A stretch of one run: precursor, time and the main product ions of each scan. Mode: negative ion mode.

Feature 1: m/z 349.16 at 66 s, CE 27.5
145.12 : 3
187.09 : 73
259.19 : 100

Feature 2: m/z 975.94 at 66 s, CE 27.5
323.03 : 5
503.06 : 9
605.10 : 4
664.85 : 14
767.31 : 5
827.04 : 100

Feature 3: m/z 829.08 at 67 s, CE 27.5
323.07 : 14
340.92 : 19
341.97 : 3
424.79 : 5
503.01 : 49
504.06 : 12
545.14 : 11
546.26 : 5
587.00 : 20
588.08 : 5
604.78 : 27
605.98 : 10
665.04 : 100
666.12 : 32
707.22 : 10
708.23 : 4
749.11 : 13
750.14 : 7
767.01 : 12

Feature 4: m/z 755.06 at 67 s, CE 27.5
273.03 : 6
407.97 : 100
409.15 : 6
426.07 : 6
487.99 : 3

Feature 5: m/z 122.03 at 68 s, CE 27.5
77.91 : 8
121.92 : 100

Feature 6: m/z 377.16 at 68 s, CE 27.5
134.02 : 7
211.04 : 5
346.06 : 100
347.16 : 13

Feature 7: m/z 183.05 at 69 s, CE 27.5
164.96 : 100

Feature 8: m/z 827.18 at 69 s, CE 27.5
340.95 : 12
383.22 : 5
442.89 : 9
485.20 : 6
503.00 : 55
545.26 : 3
586.41 : 4
587.07 : 13
604.87 : 4
665.06 : 100
707.22 : 14
748.44 : 4
749.18 : 29
767.00 : 19

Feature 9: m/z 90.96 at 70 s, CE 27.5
59.00 : 8
70.99 : 9
89.02 : 4
90.93 : 100

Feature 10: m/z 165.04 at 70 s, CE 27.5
121.05 : 3
137.00 : 85
138.03 : 5
148.85 : 4
164.90 : 100

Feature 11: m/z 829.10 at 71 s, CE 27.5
323.09 : 37
324.20 : 10
340.92 : 6
442.92 : 9
502.90 : 52
504.06 : 16
545.15 : 11
546.29 : 6
586.99 : 34
588.07 : 12
604.47 : 6
605.12 : 7
665.08 : 100
666.18 : 44
707.32 : 7
708.33 : 5
749.10 : 21
750.14 : 18
766.96 : 14
768.00 : 6
809.06 : 6
810.14 : 6

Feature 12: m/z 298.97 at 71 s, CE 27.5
167.01 : 100

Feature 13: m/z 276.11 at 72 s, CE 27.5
101.00 : 47
113.99 : 41
142.83 : 3
145.00 : 3
156.06 : 4
160.96 : 96
185.98 : 100
216.12 : 8
246.19 : 3
258.07 : 18

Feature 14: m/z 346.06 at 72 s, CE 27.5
211.00 : 100

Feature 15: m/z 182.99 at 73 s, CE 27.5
164.93 : 100

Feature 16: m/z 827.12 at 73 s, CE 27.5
340.96 : 16
383.18 : 6
442.91 : 7
485.14 : 6
503.04 : 57
545.33 : 6
586.92 : 14
604.80 : 6
665.04 : 100
707.32 : 12
749.05 : 36
767.04 : 22

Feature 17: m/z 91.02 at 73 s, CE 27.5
59.00 : 8
70.89 : 10
88.96 : 4
90.92 : 100

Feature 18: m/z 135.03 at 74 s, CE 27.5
91.01 : 1
92.02 : 5
134.93 : 100

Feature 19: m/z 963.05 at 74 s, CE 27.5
665.04 : 25
707.22 : 5
749.09 : 5
767.23 : 7
827.11 : 100

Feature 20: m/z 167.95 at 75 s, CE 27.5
123.97 : 100
147.99 : 70

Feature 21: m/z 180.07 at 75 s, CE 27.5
92.96 : 12
119.04 : 12
136.04 : 13
162.95 : 100
164.01 : 7
180.06 : 14

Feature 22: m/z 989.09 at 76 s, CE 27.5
323.10 : 22
485.17 : 24
503.03 : 3
587.08 : 7
605.09 : 15
665.00 : 38
707.44 : 12
749.03 : 22
766.94 : 11
826.95 : 100
869.25 : 7
911.19 : 14
928.96 : 4
971.07 : 4

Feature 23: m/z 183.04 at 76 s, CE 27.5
139.07 : 4
164.93 : 100

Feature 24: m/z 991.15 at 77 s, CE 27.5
383.21 : 6
384.14 : 3
485.14 : 58
486.18 : 47
605.03 : 11
606.04 : 13
665.03 : 28
666.02 : 48
707.40 : 5
708.28 : 7
749.05 : 8
750.14 : 24
767.01 : 3
767.99 : 9
827.20 : 40
828.07 : 100
870.28 : 14
911.22 : 5
912.07 : 38
930.11 : 14

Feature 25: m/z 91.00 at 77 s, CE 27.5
59.03 : 6
70.93 : 9
88.91 : 4
90.92 : 100

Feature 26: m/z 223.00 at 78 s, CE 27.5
205.15 : 36
205.97 : 100

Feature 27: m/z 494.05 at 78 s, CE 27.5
161.00 : 94
195.11 : 7
220.98 : 10
256.19 : 23
269.22 : 7
281.88 : 9
299.16 : 10
368.07 : 9
370.30 : 17
383.00 : 7
403.12 : 11
413.22 : 23
430.92 : 10
434.38 : 82
436.09 : 27
442.44 : 9
450.22 : 27
455.07 : 100
464.15 : 58
474.90 : 13
475.83 : 7
485.20 : 48

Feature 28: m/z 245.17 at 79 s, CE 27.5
184.95 : 15
203.05 : 100
204.11 : 6
228.13 : 13

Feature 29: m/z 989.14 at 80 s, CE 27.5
341.01 : 4
383.23 : 6
485.11 : 52
502.93 : 15
545.26 : 10
605.06 : 27
647.20 : 5
665.05 : 98
707.34 : 8
749.03 : 28
767.01 : 11
827.08 : 100
869.27 : 10
911.07 : 30
929.01 : 10

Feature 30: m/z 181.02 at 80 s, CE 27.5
135.06 : 9
163.00 : 100
164.01 : 7
181.09 : 6

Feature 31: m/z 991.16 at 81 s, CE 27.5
485.17 : 8
486.20 : 6
503.11 : 20
503.99 : 14
545.13 : 6
546.23 : 9
605.00 : 13
606.10 : 22
665.09 : 61
666.07 : 99
708.31 : 12
749.09 : 14
750.04 : 33
766.94 : 5
767.96 : 20
827.14 : 40
828.10 : 100
870.27 : 13
911.18 : 10
912.13 : 53
930.07 : 18
972.20 : 14

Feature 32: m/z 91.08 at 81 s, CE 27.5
58.93 : 7
70.89 : 10
88.96 : 3
90.94 : 100

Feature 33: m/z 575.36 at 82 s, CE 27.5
221.02 : 3
341.24 : 6
357.84 : 6
409.26 : 4
494.27 : 14
512.27 : 4
515.29 : 14
531.32 : 10
532.11 : 4
536.17 : 100
545.05 : 29
557.08 : 16

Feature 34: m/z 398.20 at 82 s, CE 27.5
175.07 : 5
218.03 : 100
219.14 : 10

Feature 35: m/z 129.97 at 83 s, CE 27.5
130.17 : 100

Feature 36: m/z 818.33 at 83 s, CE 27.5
617.24 : 4
647.25 : 3
656.12 : 32
677.20 : 27
698.15 : 22
707.02 : 18
737.12 : 100
738.01 : 4
758.23 : 71
779.17 : 84
779.78 : 8
788.22 : 40

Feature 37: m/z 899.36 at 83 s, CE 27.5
647.29 : 5
698.30 : 10
707.25 : 9
737.20 : 42
758.32 : 35
779.21 : 28
788.18 : 18
818.25 : 100
827.14 : 4
839.38 : 85
860.24 : 95
860.87 : 5
869.29 : 54

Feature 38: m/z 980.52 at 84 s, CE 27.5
647.18 : 4
719.25 : 3
728.37 : 4
779.48 : 9
788.06 : 7
818.29 : 35
839.40 : 35
860.17 : 19
869.33 : 19
899.34 : 100
920.30 : 37
920.99 : 4
941.18 : 40
941.88 : 6
950.34 : 22

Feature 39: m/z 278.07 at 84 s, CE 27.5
100.94 : 6
116.04 : 12
158.11 : 5
160.94 : 10
187.99 : 100
200.04 : 4
218.01 : 13
229.99 : 40
260.01 : 10

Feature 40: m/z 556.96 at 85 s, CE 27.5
187.93 : 13
230.18 : 5
278.02 : 100

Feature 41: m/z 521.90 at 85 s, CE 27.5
188.14 : 12
230.18 : 4
278.06 : 100

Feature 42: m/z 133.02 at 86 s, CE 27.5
133.04 : 100

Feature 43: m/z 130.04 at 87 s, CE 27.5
130.11 : 100

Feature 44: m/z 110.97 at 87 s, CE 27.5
110.95 : 100

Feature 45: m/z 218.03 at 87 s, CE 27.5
88.01 : 100
146.05 : 8

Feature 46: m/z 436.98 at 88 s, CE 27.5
218.13 : 100

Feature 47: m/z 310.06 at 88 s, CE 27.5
147.85 : 12
219.94 : 100
249.93 : 7
262.08 : 63
289.69 : 13
292.04 : 7

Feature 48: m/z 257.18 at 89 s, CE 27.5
124.92 : 100

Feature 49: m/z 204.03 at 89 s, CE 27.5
160.03 : 100

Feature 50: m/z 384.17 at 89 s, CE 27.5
128.93 : 7
134.16 : 5
135.06 : 100
135.94 : 4
175.99 : 15
187.96 : 21
248.02 : 64
249.03 : 4
254.04 : 26
283.00 : 4

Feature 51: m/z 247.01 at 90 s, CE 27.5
117.91 : 100
127.96 : 58

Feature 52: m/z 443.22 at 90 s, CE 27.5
282.12 : 7
314.17 : 4
326.14 : 78
327.15 : 14
339.21 : 10
340.20 : 9
355.24 : 12
356.28 : 3
357.23 : 21
358.22 : 5
381.12 : 44
382.14 : 11
383.26 : 7
399.22 : 60
400.19 : 14
401.14 : 100
402.27 : 21
425.14 : 25
426.21 : 6

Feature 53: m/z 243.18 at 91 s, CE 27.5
156.05 : 4
180.11 : 7
198.06 : 100
199.04 : 8
200.15 : 8
201.13 : 16
226.15 : 4

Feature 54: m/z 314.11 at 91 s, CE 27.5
152.01 : 100

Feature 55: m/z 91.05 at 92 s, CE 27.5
58.91 : 9
70.88 : 9
88.98 : 3
90.90 : 100

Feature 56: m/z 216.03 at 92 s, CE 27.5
79.87 : 15
80.89 : 15
136.01 : 100
137.06 : 8
215.95 : 10

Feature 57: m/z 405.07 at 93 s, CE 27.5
151.98 : 26
179.16 : 6
182.07 : 16
182.98 : 14
199.91 : 8
211.67 : 6
220.88 : 7
224.86 : 6
242.24 : 9
243.17 : 14
271.83 : 28
290.01 : 32
293.13 : 11
306.40 : 8
314.30 : 6
344.33 : 8
361.95 : 100
372.31 : 8
386.43 : 18
387.17 : 12
388.01 : 8
389.64 : 12

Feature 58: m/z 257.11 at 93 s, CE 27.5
152.01 : 5
166.90 : 100
167.97 : 7
208.97 : 4

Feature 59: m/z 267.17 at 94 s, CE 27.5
135.10 : 100

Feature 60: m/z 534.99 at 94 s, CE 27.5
267.16 : 100

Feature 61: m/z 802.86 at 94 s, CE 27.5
267.17 : 74
534.45 : 16
535.05 : 100

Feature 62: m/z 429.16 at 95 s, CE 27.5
134.94 : 100

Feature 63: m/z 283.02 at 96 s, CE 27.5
150.93 : 100

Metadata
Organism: Rattus norvegicus
Mass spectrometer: Thermo Q Exactive Orbitrap
Sample: method: negative mode, reversed phase C18-PFP; material: brain tissue; chromatography: Reversed phase; ACE Excel 2 C18-PFP (100 x 2.1mm, 2um)
Data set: Cocaine administration and withdrawal
